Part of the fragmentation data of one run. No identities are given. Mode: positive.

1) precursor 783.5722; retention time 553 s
301.135	3.2;
393.297	100.0;
394.298	24.1;
395.307	6.8;
413.266	65.0;
414.270	13.8

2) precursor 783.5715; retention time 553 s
184.070	3.0;
226.951	4.0;
378.918	4.3;
393.297	100.0;
394.302	34.6;
395.295	5.1;
413.268	63.1;
414.269	19.0;
415.270	4.4;
443.937	3.6;
514.889	3.1

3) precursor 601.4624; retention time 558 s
113.103	17.4;
158.965	18.5;
177.162	14.3;
200.957	16.0;
270.123	15.7;
300.895	14.1;
383.165	16.0;
386.198	14.1;
449.358	15.7;
521.316	19.6;
598.388	17.1;
599.408	26.7;
599.476	19.6;
601.469	100.0

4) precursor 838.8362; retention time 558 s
158.965	31.4;
192.939	18.0;
226.949	69.8;
227.966	17.1;
261.171	18.9;
336.926	18.9;
362.926	70.1;
430.917	100.0;
498.898	36.3;
508.223	19.2;
566.883	40.2;
637.274	22.6;
703.850	18.6;
706.481	17.1

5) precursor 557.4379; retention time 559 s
96.090	10.1;
107.086	10.6;
109.101	10.1;
111.118	7.8;
125.132	8.2;
158.966	17.0;
179.178	10.1;
200.957	13.0;
216.919	17.5;
218.920	10.2;
297.196	10.7;
479.344	9.0;
513.387	9.4;
557.439	100.0

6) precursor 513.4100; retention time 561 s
106.952	6.7;
107.969	7.2;
158.970	5.6;
174.952	7.0;
226.957	7.6;
242.922	8.6;
260.173	7.2;
262.876	9.6;
363.784	5.3;
367.361	6.7;
379.095	5.3;
443.368	7.2;
510.305	7.9;
513.414	100.0

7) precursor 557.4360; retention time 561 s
90.979	85.7;
158.964	87.0;
200.952	75.3;
211.207	59.8;
216.920	63.6;
218.912	75.3;
221.034	61.1;
236.198	70.1;
336.916	68.8;
336.949	96.1;
369.156	67.5;
476.323	70.1;
499.412	71.5;
513.935	100.0

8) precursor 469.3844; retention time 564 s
105.069	14.3;
129.987	28.6;
188.107	14.9;
200.952	11.6;
274.076	17.9;
299.995	6.8;
334.811	13.7;
344.290	12.8;
402.939	15.2;
465.151	14.3;
467.351	10.7;
469.391	100.0

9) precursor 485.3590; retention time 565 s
125.139	18.1;
129.988	20.8;
158.959	15.5;
158.977	16.1;
200.943	15.5;
216.926	14.9;
231.926	19.0;
267.084	13.5;
402.189	16.7;
427.257	15.2;
443.347	14.3;
483.275	14.0;
483.349	17.5;
485.363	100.0

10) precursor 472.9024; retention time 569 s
134.016	9.0;
158.962	8.2;
196.059	9.1;
198.957	7.8;
200.876	10.0;
200.953	100.0;
201.952	15.9;
226.954	8.1;
242.932	9.7;
265.967	10.6;
336.876	9.4;
336.919	7.6;
361.102	8.7;
433.298	7.3

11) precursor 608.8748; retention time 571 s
150.128	13.3;
158.963	15.2;
200.004	15.0;
200.952	100.0;
201.954	12.6;
226.948	21.7;
268.930	29.9;
308.301	12.4;
310.939	10.5;
315.128	11.2;
336.924	13.3;
337.942	12.9;
378.923	18.2;
404.919	17.3

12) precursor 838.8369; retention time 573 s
226.951	71.5;
228.953	16.0;
294.941	21.5;
342.126	14.5;
362.925	75.0;
363.930	22.5;
413.252	15.0;
430.914	100.0;
436.875	15.0;
498.897	26.2;
562.238	15.7;
573.292	14.7;
588.400	15.7;
638.306	15.2

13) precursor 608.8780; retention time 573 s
158.957	12.7;
194.110	12.1;
197.973	14.0;
200.952	100.0;
221.979	11.9;
226.954	27.3;
249.156	11.9;
268.938	13.8;
336.929	18.9;
349.175	12.5;
363.203	14.8;
395.338	12.3;
454.309	12.5;
489.300	13.8

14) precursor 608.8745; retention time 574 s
107.049	12.5;
134.108	11.3;
135.004	10.3;
200.952	100.0;
224.939	11.3;
226.950	22.2;
237.107	12.1;
252.867	10.9;
283.269	12.9;
335.051	11.1;
336.927	50.2;
404.914	11.3;
482.399	10.1;
571.396	10.3

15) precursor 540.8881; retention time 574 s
130.980	10.0;
158.963	18.0;
197.972	13.9;
200.953	100.0;
201.954	13.2;
226.951	23.6;
228.134	10.5;
243.937	10.5;
265.966	11.1;
334.978	10.2;
336.926	11.6;
407.137	10.7;
494.402	11.8;
539.260	10.0

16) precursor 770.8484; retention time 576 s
90.981	15.4;
158.962	14.5;
184.068	14.7;
200.952	13.1;
226.953	100.0;
227.952	13.5;
290.282	13.8;
294.940	35.1;
362.929	72.7;
392.313	13.8;
430.914	73.6;
511.262	14.5;
637.287	19.9;
705.563	13.3

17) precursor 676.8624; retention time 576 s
158.964	22.8;
200.950	26.0;
226.950	40.7;
233.079	14.6;
265.959	11.6;
267.966	14.4;
268.938	20.5;
336.924	100.0;
382.162	13.3;
404.915	46.0;
445.382	12.8;
472.899	41.9;
473.905	12.1;
540.898	32.8

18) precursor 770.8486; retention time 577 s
226.951	100.0;
227.955	16.0;
242.167	12.2;
265.960	17.4;
294.937	14.4;
362.929	88.6;
393.296	12.2;
430.913	60.1;
434.833	12.0;
435.127	13.2;
498.920	15.6;
566.894	18.7;
636.216	13.2;
637.273	12.0

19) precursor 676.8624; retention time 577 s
158.965	32.8;
200.955	24.7;
226.951	32.5;
268.930	18.8;
336.931	69.1;
337.949	23.7;
401.919	24.0;
404.917	100.0;
405.923	30.5;
406.938	18.2;
430.905	26.6;
472.899	92.9;
474.895	20.8;
541.937	19.8

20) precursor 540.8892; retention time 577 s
130.988	13.2;
135.000	12.7;
142.123	13.5;
158.965	16.8;
188.980	11.7;
200.953	100.0;
226.950	13.0;
266.974	12.0;
336.927	13.2;
337.937	11.7;
405.298	12.5;
476.879	13.2;
538.398	13.7;
538.606	11.2

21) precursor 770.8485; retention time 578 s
150.128	9.9;
226.952	100.0;
242.941	8.6;
294.940	36.3;
349.198	9.2;
362.928	59.2;
363.947	9.2;
430.917	40.0;
434.898	8.6;
498.908	19.5;
499.305	8.4;
566.894	9.9;
646.481	9.5;
703.435	8.3

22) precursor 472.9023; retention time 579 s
107.971	15.9;
132.972	12.6;
135.002	11.0;
136.000	10.7;
197.972	8.0;
200.950	100.0;
226.953	9.6;
236.122	9.1;
242.927	18.1;
317.124	11.3;
383.248	14.3;
471.310	6.9;
471.340	14.6;
471.379	11.8

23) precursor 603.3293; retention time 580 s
123.121	5.7;
142.938	12.7;
158.963	6.1;
226.952	14.9;
260.950	5.8;
265.965	10.2;
316.253	5.8;
330.922	6.0;
336.234	6.4;
337.914	5.4;
516.292	6.5;
535.339	100.0;
536.345	38.6;
554.029	6.0

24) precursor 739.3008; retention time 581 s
174.952	16.4;
226.955	35.5;
228.953	15.2;
265.953	17.1;
298.914	12.6;
362.928	38.3;
369.316	15.2;
401.938	15.7;
430.916	12.4;
535.342	100.0;
536.350	33.8;
554.816	13.3;
671.317	14.5;
736.530	13.8

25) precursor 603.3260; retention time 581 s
123.047	5.1;
142.940	10.1;
158.963	6.7;
185.133	6.6;
201.163	5.7;
226.952	10.8;
265.968	5.9;
362.928	14.6;
420.865	5.8;
535.342	100.0;
536.347	41.3;
537.350	5.9;
601.343	5.1;
601.458	5.1

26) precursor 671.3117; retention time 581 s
159.967	10.7;
226.953	33.6;
227.958	10.2;
265.958	18.2;
354.266	10.3;
362.931	10.3;
363.928	9.6;
406.917	9.8;
430.913	21.7;
535.340	100.0;
536.343	66.7;
537.346	26.4;
556.867	10.3;
667.419	11.9

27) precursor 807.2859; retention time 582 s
158.965	21.5;
226.952	100.0;
265.968	16.5;
362.928	17.4;
430.920	26.7;
535.341	65.6;
536.342	27.3;
566.868	20.1;
567.048	15.1;
603.349	23.4;
604.329	15.1;
671.326	26.7;
736.547	20.7;
770.856	19.3

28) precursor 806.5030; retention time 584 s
123.082	14.0;
158.959	20.0;
200.959	12.9;
226.951	52.9;
270.976	12.9;
350.877	14.0;
395.920	16.0;
430.919	16.9;
431.944	14.2;
466.548	14.4;
498.891	15.8;
535.350	38.0;
803.553	13.3;
806.506	100.0

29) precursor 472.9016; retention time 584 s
106.950	12.9;
132.990	12.3;
176.157	14.4;
200.951	100.0;
266.961	11.4;
270.976	12.1;
388.875	10.2;
389.268	11.9;
397.299	10.6;
413.355	11.2;
430.365	10.6;
471.181	10.8;
471.327	21.8;
471.367	10.2

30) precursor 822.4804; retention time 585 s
147.001	7.7;
158.966	7.7;
200.952	7.3;
226.949	12.7;
242.916	7.3;
349.276	9.2;
367.174	10.2;
447.914	10.9;
472.900	8.1;
554.461	7.8;
653.243	7.6;
810.886	9.2;
818.583	8.7;
822.485	100.0

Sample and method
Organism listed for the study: Scleractinia
Acquired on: maXis
Preparation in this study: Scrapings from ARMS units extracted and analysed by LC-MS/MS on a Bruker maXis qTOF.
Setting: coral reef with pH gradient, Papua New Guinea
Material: ARMS unit scrapings
Method: maXis qTOF LC-MS
Study: Papua New Guinea pH gradient ARMS
Keywords: marine, coral, ARMS
